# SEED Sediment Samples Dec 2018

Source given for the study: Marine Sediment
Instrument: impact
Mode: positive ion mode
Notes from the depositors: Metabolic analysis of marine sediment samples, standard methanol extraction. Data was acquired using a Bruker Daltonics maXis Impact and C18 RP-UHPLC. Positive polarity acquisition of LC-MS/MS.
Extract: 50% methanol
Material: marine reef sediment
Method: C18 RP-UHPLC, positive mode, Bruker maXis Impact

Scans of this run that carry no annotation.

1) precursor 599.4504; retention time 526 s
high (> 40 %): 200.952, 599.450. mid (10–40 %): 312.328. low (≤ 10 %): 158.963, 192.918, 226.952, 326.896, 394.890, 597.302.

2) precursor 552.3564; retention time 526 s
high (> 40 %): 550.627, 552.354. mid (10–40 %): 90.980, 158.964.

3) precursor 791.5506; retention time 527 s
high (> 40 %): 791.549. low (≤ 10 %): 200.950, 216.921, 226.952, 310.920, 320.863.

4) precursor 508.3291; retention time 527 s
high (> 40 %): 508.328. low (≤ 10 %): 90.977.

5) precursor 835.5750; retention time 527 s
high (> 40 %): 835.576. mid (10–40 %): 226.952. low (≤ 10 %): 90.980, 158.963, 200.950, 362.925, 430.927.

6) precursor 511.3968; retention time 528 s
high (> 40 %): 511.398. low (≤ 10 %): 184.892, 256.264, 283.268, 284.267, 508.335, 508.829, 509.254.

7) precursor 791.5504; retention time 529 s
high (> 40 %): 791.548. mid (10–40 %): 226.951. low (≤ 10 %): 90.977, 158.964, 190.926, 200.951, 216.923, 320.869, 378.920, 789.518.

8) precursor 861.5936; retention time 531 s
high (> 40 %): 861.592. low (≤ 10 %): 158.965, 200.951, 216.923, 226.950, 488.900, 556.766.

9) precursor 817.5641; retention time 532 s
high (> 40 %): 817.565. low (≤ 10 %): 158.961, 200.954, 216.923, 218.921, 226.951, 310.925, 342.884, 420.883, 488.883, 793.827.

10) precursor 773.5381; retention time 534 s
high (> 40 %): 773.537. low (≤ 10 %): 158.966, 200.949, 226.952, 329.242, 362.926, 368.892.

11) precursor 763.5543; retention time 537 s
high (> 40 %): 763.555. mid (10–40 %): 226.952. low (≤ 10 %): 90.977, 158.966, 216.924, 218.917, 232.910, 336.926, 352.895, 354.900, 362.922, 420.906.

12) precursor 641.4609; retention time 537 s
high (> 40 %): 641.462. mid (10–40 %): 200.952, 283.263. low (≤ 10 %): 226.948, 252.881, 310.834, 311.297, 312.297, 368.888, 638.599.

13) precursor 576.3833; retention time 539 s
high (> 40 %): 576.383. low (≤ 10 %): 158.964, 184.892, 226.954, 244.844, 346.785, 347.793, 573.383.

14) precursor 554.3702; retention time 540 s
high (> 40 %): 554.372. mid (10–40 %): 158.965, 226.951, 551.627. low (≤ 10 %): 80.949, 90.975, 128.951, 184.889, 216.924, 552.631.

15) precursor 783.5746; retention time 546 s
high (> 40 %): 393.298, 413.266. mid (10–40 %): 394.301, 414.270. low (≤ 10 %): 200.951, 226.950, 301.143, 378.915.

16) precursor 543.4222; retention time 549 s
high (> 40 %): 543.423. mid (10–40 %): 200.953. low (≤ 10 %): 90.978, 184.888, 226.879, 226.952, 252.875, 294.864, 311.294, 336.928, 540.535, 541.539.

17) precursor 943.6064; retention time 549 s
high (> 40 %): 943.606. mid (10–40 %): 158.965, 200.952, 226.952. low (≤ 10 %): 336.930, 368.905, 436.869, 540.892, 794.435, 794.487, 877.563.

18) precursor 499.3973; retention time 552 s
high (> 40 %): 158.964, 226.952, 499.397. mid (10–40 %): 90.976, 184.888, 252.877. low (≤ 10 %): 182.893, 226.883, 320.861.

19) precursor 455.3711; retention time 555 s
high (> 40 %): 455.371. mid (10–40 %): 184.891.

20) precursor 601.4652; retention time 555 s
high (> 40 %): 601.468. mid (10–40 %): 200.953, 226.952. low (≤ 10 %): 90.977, 158.963, 184.889, 258.911, 284.819, 598.910.

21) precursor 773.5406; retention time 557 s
high (> 40 %): 773.540. mid (10–40 %): 226.952. low (≤ 10 %): 90.977, 158.964, 174.951, 200.952, 252.871, 294.867, 294.937, 300.895, 310.927, 336.930, 362.848, 362.924, 378.816, 378.912, 430.849, 430.913, 436.866, 504.778.

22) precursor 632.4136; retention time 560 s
high (> 40 %): 632.411. mid (10–40 %): 226.952. low (≤ 10 %): 158.963, 200.952, 216.925, 226.875, 227.199, 252.880, 294.861, 362.852, 612.050, 612.388.

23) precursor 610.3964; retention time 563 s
high (> 40 %): 200.952, 610.396. mid (10–40 %): 336.925. low (≤ 10 %): 64.980, 158.964, 226.952, 283.265.

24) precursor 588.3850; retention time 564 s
high (> 40 %): 588.384. low (≤ 10 %): 184.890, 200.954, 226.952, 227.201, 252.876, 320.864, 568.362.

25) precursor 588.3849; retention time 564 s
high (> 40 %): 588.384. low (≤ 10 %): 158.963, 184.888, 185.889, 200.952, 216.940, 226.953, 227.201, 252.875, 320.861, 347.791, 558.023, 585.335.

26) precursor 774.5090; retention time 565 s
high (> 40 %): 774.508. mid (10–40 %): 158.964, 200.954, 226.952, 336.924, 625.384. low (≤ 10 %): 90.977, 174.953, 216.922, 227.952, 232.909, 242.944, 294.861, 310.926, 362.848, 362.927, 368.889, 378.913, 430.841, 430.913, 446.811, 625.885, 626.391, 771.504, 772.016.

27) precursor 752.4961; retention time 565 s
high (> 40 %): 752.496. mid (10–40 %): 603.371, 603.871. low (≤ 10 %): 90.977, 158.964, 200.951, 216.923, 218.917, 226.952, 342.869, 352.803, 352.902, 362.929, 412.854, 446.904, 604.374, 604.876.

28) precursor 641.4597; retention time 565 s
high (> 40 %): 641.462. mid (10–40 %): 200.953, 226.951, 283.264, 311.295. low (≤ 10 %): 158.964, 174.953, 242.850, 252.878, 284.266, 346.793, 638.611.

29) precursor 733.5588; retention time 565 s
high (> 40 %): 730.483, 730.984, 731.488. mid (10–40 %): 226.951, 581.355, 581.863, 731.987. low (≤ 10 %): 200.949, 582.369, 733.556.

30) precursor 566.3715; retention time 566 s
high (> 40 %): 566.371. low (≤ 10 %): 90.977, 158.965, 226.952, 227.201, 282.280.

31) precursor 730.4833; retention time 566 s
high (> 40 %): 730.483. mid (10–40 %): 581.357, 581.858. low (≤ 10 %): 90.976, 158.965, 184.887, 200.952, 226.953, 252.878, 320.864, 321.238, 352.833, 362.927, 388.849, 456.839, 582.366.

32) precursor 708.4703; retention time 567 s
high (> 40 %): 708.472. mid (10–40 %): 559.345, 559.848. low (≤ 10 %): 90.975, 158.965, 200.953, 226.953, 252.878, 307.265, 310.926, 336.926, 436.874, 560.347, 560.852.

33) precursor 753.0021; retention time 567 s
high (> 40 %): 752.998. mid (10–40 %): 216.922, 226.951. low (≤ 10 %): 158.964, 200.950, 280.899, 307.270, 342.865, 352.801, 352.907, 409.282, 410.853, 420.903, 453.322, 559.352, 686.461, 710.387, 750.489, 751.479.

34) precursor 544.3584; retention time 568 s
high (> 40 %): 544.358. low (≤ 10 %): 158.964, 200.950, 216.923, 226.877, 227.200, 252.876, 294.865, 320.867.

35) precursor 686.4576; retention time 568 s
high (> 40 %): 686.458. mid (10–40 %): 537.331, 537.836. low (≤ 10 %): 90.977, 140.070, 158.962, 200.952, 216.924, 218.923, 226.951, 538.332, 538.848.

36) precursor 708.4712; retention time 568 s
high (> 40 %): 708.468. mid (10–40 %): 200.953, 559.346, 559.851. low (≤ 10 %): 90.976, 158.962, 226.951, 232.909, 310.931, 336.924, 346.791, 368.889, 436.877.

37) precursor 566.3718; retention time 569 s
high (> 40 %): 158.964, 226.952. mid (10–40 %): 90.977. low (≤ 10 %): 184.890, 226.878, 252.878, 282.280, 294.869, 310.310, 311.284, 346.789, 564.621, 566.368.

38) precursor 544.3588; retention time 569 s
high (> 40 %): 544.357. mid (10–40 %): 200.952, 252.874. low (≤ 10 %): 64.976, 90.975, 184.890, 206.893, 216.922, 224.881, 226.876, 294.864, 320.860, 362.851, 541.532.

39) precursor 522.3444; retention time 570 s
high (> 40 %): 522.345. low (≤ 10 %): 80.949, 158.965, 182.900, 184.888, 216.926, 226.951, 227.202, 252.875.

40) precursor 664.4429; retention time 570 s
high (> 40 %): 664.445. mid (10–40 %): 158.964, 200.951, 226.951, 515.320. low (≤ 10 %): 90.976, 128.954, 216.921, 252.877, 294.940, 311.296, 321.237, 326.892, 336.926, 346.789, 414.771, 496.257, 515.820, 516.323.

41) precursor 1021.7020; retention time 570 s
high (> 40 %): 1021.700. low (≤ 10 %): 226.951, 227.200.

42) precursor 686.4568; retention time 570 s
high (> 40 %): 686.457. mid (10–40 %): 216.922, 226.950. low (≤ 10 %): 158.964, 200.954, 280.892, 336.933, 346.783, 352.917, 453.318, 497.344.

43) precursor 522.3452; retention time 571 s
high (> 40 %): 522.345. mid (10–40 %): 184.888, 252.875. low (≤ 10 %): 90.978, 158.965, 182.897, 185.888, 216.920, 320.864.

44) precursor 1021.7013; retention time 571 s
high (> 40 %): 1021.702. low (≤ 10 %): 90.977, 158.963, 200.951, 216.920, 226.952, 227.202, 336.925, 378.915, 420.889, 430.926, 478.745, 546.851, 582.878, 977.673, 978.669.

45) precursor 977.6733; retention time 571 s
high (> 40 %): 977.675. low (≤ 10 %): 226.951, 227.203.

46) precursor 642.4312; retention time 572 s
high (> 40 %): 640.444, 642.434. mid (10–40 %): 158.963, 174.953, 200.952. low (≤ 10 %): 90.977, 226.955, 252.875, 284.272, 311.293, 312.298, 312.840, 498.346, 639.425, 639.613, 640.362.

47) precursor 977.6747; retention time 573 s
high (> 40 %): 977.675. low (≤ 10 %): 226.953.

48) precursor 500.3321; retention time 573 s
high (> 40 %): 90.978, 158.964, 184.889, 226.951, 500.331. mid (10–40 %): 252.878, 320.867. low (≤ 10 %): 185.889.

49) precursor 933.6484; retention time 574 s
high (> 40 %): 933.649.

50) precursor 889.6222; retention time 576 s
high (> 40 %): 889.623.

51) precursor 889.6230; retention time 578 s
high (> 40 %): 889.623.
